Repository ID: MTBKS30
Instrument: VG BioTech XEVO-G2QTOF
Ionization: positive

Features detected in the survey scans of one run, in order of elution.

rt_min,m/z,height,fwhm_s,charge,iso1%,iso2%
10.27,110.021,1.8e2,3,-,-,-
10.28,147.931,2.7e2,4,-,-,-
10.28,171.151,1.3e2,4,-,-,-
10.30,94.044,3.8e2,3,-,-,-
10.30,91.503,3.6e2,7,-,-,-
10.30,90.509,3.0e2,4,-,-,-
10.30,186.979,2.7e2,4,-,-,-
10.30,94.546,2.2e2,2,-,-,-
10.30,182.962,2.1e2,2,-,-,-
10.30,160.099,1.4e2,4,-,-,-
10.30,132.035,1.4e2,3,-,-,-
10.30,256.919,1.3e2,3,-,-,-
10.30,102.034,1.3e2,2,-,-,-
10.30,284.272,1.2e2,4,-,-,-
10.30,178.991,1.3e2,3,-,-,-
10.31,153.133,1.2e2,2,-,-,-
10.31,148.060,2.3e2,1,-,-,-
10.31,335.204,1.6e2,1,-,-,-
10.32,101.069,2.1e2,1,-,-,-
10.32,156.989,1.7e2,5,-,-,-
10.32,151.034,1.4e2,1,-,-,-
10.32,158.985,1.2e2,2,-,-,-
10.32,195.994,1.1e2,4,-,-,-
10.32,224.169,1.3e2,3,-,-,-
10.32,355.113,1.2e2,2,-,-,-
10.32,178.988,1.1e2,1,-,-,-
10.33,85.074,1.1e2,4,-,-,-
10.34,130.049,2.4e2,10,-,-,-
10.34,281.249,1.7e2,1,-,-,-
10.34,295.225,1.2e2,3,-,-,-
10.34,132.532,1.2e2,1,-,-,-
10.34,267.268,1.2e2,2,-,-,-
10.34,284.908,2.5e2,1,-,-,-
10.34,114.018,1.6e2,2,-,-,-
10.34,141.986,1.2e2,1,-,-,-
10.35,251.142,1.7e2,2,-,-,-
10.35,140.998,1.5e2,6,-,-,-
10.35,160.096,1.4e2,7,-,-,-
10.35,354.095,1.4e2,1,-,-,-
10.35,147.076,1.2e2,1,-,-,-
10.36,182.959,1.5e2,1,-,-,-
10.36,109.520,1.4e2,1,-,-,-
10.36,149.933,1.1e2,2,-,-,-
10.36,190.959,1.4e2,7,-,-,-
10.36,284.915,1.3e2,3,-,-,-
10.36,143.960,1.2e2,2,-,-,-
10.36,279.238,2.6e2,1,-,-,-
10.37,182.961,2.5e2,5,-,-,-
10.37,355.096,1.2e2,7,-,-,-
10.38,112.518,3.7e2,3,-,-,-
10.38,449.114,3.4e2,5,-,-,-
10.38,91.499,1.7e2,1,-,-,-
10.38,188.956,1.6e2,2,-,-,-
10.38,186.984,3.2e2,4,-,-,-
10.38,251.139,1.4e2,2,-,-,-
10.38,156.988,1.3e2,1,-,-,-
10.38,279.231,1.2e2,1,-,-,-
10.38,160.985,1.2e2,5,-,-,-
10.38,141.984,2.6e2,4,-,-,-
10.38,151.037,1.3e2,2,-,-,-
10.38,281.250,1.2e2,1,-,-,-
10.38,255.231,1.1e2,1,-,-,-
10.39,131.534,2.7e2,2,-,-,-
10.39,128.107,2.3e2,3,-,-,-
10.39,224.164,2.0e2,5,-,-,-
10.39,147.076,1.3e2,2,-,-,-
10.39,94.045,2.5e2,5,-,-,-
10.39,284.270,1.6e2,3,-,-,-
10.39,286.911,1.2e2,3,-,-,-
10.40,224.996,1.1e2,1,-,-,-
10.40,116.072,1.2e2,4,-,-,-
10.40,110.021,2.3e2,6,-,-,-
10.40,267.271,1.5e2,4,-,-,-
10.40,147.933,1.4e2,8,-,-,-
10.40,381.086,1.3e2,3,-,-,-
10.41,171.150,1.6e2,3,-,-,-
10.41,449.097,1.5e2,1,-,-,-
10.41,158.960,1.2e2,4,-,-,-
10.42,101.071,1.9e2,2,-,-,-
10.42,91.010,1.3e2,2,-,-,-
10.42,190.959,1.2e2,3,-,-,-
10.42,130.051,2.9e2,5,-,-,-
10.43,153.129,1.8e2,1,-,-,-
10.43,297.250,1.7e2,1,-,-,-
10.43,228.233,1.2e2,1,-,-,-
10.44,255.233,2.2e2,4,-,-,-
10.44,255.210,1.9e2,1,-,-,-
10.44,91.504,3.9e2,1,-,-,-
10.44,148.055,1.4e2,1,-,-,-
10.44,156.985,1.2e2,2,-,-,-
10.44,648.218,1.2e2,3,-,-,-
10.44,147.930,1.8e2,3,-,-,-
10.44,188.957,1.5e2,3,-,-,-
10.45,186.980,3.6e2,3,-,-,-
10.45,284.911,2.5e2,7,-,-,-
10.45,353.086,1.4e2,4,-,-,-
10.45,256.918,1.1e2,3,-,-,-
10.48,302.219,1.6e2,2,-,-,-
10.48,109.521,1.4e2,4,-,-,-
10.48,85.076,1.3e2,4,-,-,-
10.48,173.133,2.4e2,4,-,-,-
10.48,149.931,1.5e2,5,-,-,-
10.49,355.108,2.7e2,2,-,-,-
10.49,163.037,3.9e2,2,-,-,-
10.49,255.214,2.6e2,4,-,-,-
10.49,132.530,1.6e2,2,-,-,-
10.49,158.986,1.3e2,5,-,-,-
10.49,99.512,1.3e2,3,-,-,-
10.49,102.131,1.1e2,1,-,-,-
10.50,449.105,2.6e2,5,-,-,-
10.50,195.993,1.7e2,2,-,-,-
10.50,114.019,1.6e2,2,-,-,-
10.50,148.060,1.8e2,9,-,-,-
10.50,223.987,3.2e2,5,1,21,-
10.51,143.957,1.2e2,4,-,-,-
10.51,255.235,1.7e2,2,-,-,-
10.51,147.070,1.4e2,2,-,-,-
10.52,267.266,2.3e2,3,-,-,-
10.52,89.506,1.5e2,2,-,-,-
10.52,171.144,1.2e2,3,-,-,-
10.52,148.058,1.1e2,5,-,-,-
10.52,113.017,3.7e2,1,-,-,-
10.52,186.976,1.8e2,2,-,-,-
10.52,279.230,1.2e2,4,-,-,-
10.53,186.982,4.0e2,4,-,-,-
10.53,223.982,2.6e2,2,-,-,-
10.53,141.984,2.0e2,5,-,-,-
10.53,158.960,1.5e2,4,-,-,-
10.54,182.965,1.8e2,2,-,-,-
10.54,297.239,1.8e2,2,-,-,-
10.54,255.231,2.3e2,3,-,-,-
10.55,140.996,2.0e2,4,-,-,-
10.56,101.071,1.8e2,4,-,-,-
10.56,130.053,1.3e2,3,-,-,-
10.56,182.960,2.2e2,9,-,-,-
10.57,267.274,1.5e2,2,-,-,-
10.57,112.515,1.2e2,2,-,-,-
10.58,255.238,1.3e2,1,-,-,-
10.58,85.076,1.3e2,4,-,-,-
10.58,223.983,2.3e2,2,-,-,-
10.58,355.098,1.3e2,4,-,-,-
10.59,153.131,1.5e2,2,-,-,-
10.59,149.931,1.3e2,6,-,-,-
10.59,147.932,1.3e2,4,-,-,-
10.59,99.509,1.2e2,2,-,-,-
10.60,190.956,1.5e2,3,-,-,-
10.60,110.017,1.5e2,1,-,-,-
10.60,281.246,1.4e2,2,-,-,-
10.60,224.990,1.2e2,3,-,-,-
10.60,267.268,2.4e2,6,-,-,-
10.60,101.068,1.4e2,5,-,-,-
10.60,156.990,1.8e2,1,-,-,-
10.61,94.044,1.8e2,1,-,-,-
10.61,178.989,1.3e2,3,-,-,-
10.61,91.006,1.1e2,4,-,-,-
10.62,284.911,2.3e2,4,-,-,-
10.62,223.987,3.4e2,2,-,-,-
10.62,188.959,3.1e2,4,-,-,-
10.65,284.274,1.3e2,1,-,-,-
10.66,131.533,2.5e2,6,-,-,-
10.66,284.904,1.2e2,1,-,-,-
10.66,354.940,1.1e2,2,-,-,-
10.67,149.025,1.1e2,4,-,-,-
10.67,112.518,4.0e2,1,-,-,-
10.67,110.018,1.4e2,4,-,-,-
10.68,284.916,2.5e2,2,-,-,-
10.68,91.501,1.9e2,4,-,-,-
10.68,130.051,1.1e2,2,-,-,-
10.68,190.956,1.5e2,2,-,-,-
10.68,286.910,1.1e2,3,-,-,-
10.69,85.076,1.8e2,2,-,-,-
10.69,182.961,1.5e2,3,-,-,-
10.70,141.982,2.2e2,7,-,-,-
10.70,141.958,1.1e2,3,-,-,-
10.70,284.910,2.7e2,4,-,-,-
10.70,224.168,1.5e2,7,-,-,-
10.71,156.989,1.3e2,3,-,-,-
10.71,102.125,1.6e2,1,-,-,-
10.71,158.960,1.2e2,3,-,-,-
10.72,109.522,1.2e2,6,-,-,-
10.72,284.919,1.5e2,4,-,-,-
10.72,99.512,1.4e2,1,-,-,-
10.72,85.079,1.1e2,2,-,-,-
10.72,149.930,1.8e2,2,-,-,-
10.73,163.039,1.4e2,4,-,-,-
10.73,171.150,1.2e2,2,-,-,-
10.73,160.984,1.1e2,5,-,-,-
10.73,131.532,3.9e2,4,-,-,-
10.73,171.145,1.7e2,4,-,-,-
10.73,114.016,1.4e2,3,-,-,-
10.74,156.992,1.3e2,1,-,-,-
10.74,91.504,3.2e2,8,-,-,-
10.74,140.997,2.5e2,2,-,-,-
10.74,186.980,3.9e2,12,1,20,-
10.74,112.519,3.5e2,4,-,-,-
10.74,227.198,1.2e2,2,-,-,-
10.75,153.141,1.2e2,1,-,-,-
10.75,141.984,2.5e2,2,-,-,-
10.75,188.958,1.4e2,5,-,-,-
10.76,142.124,4.1e2,2,-,-,-
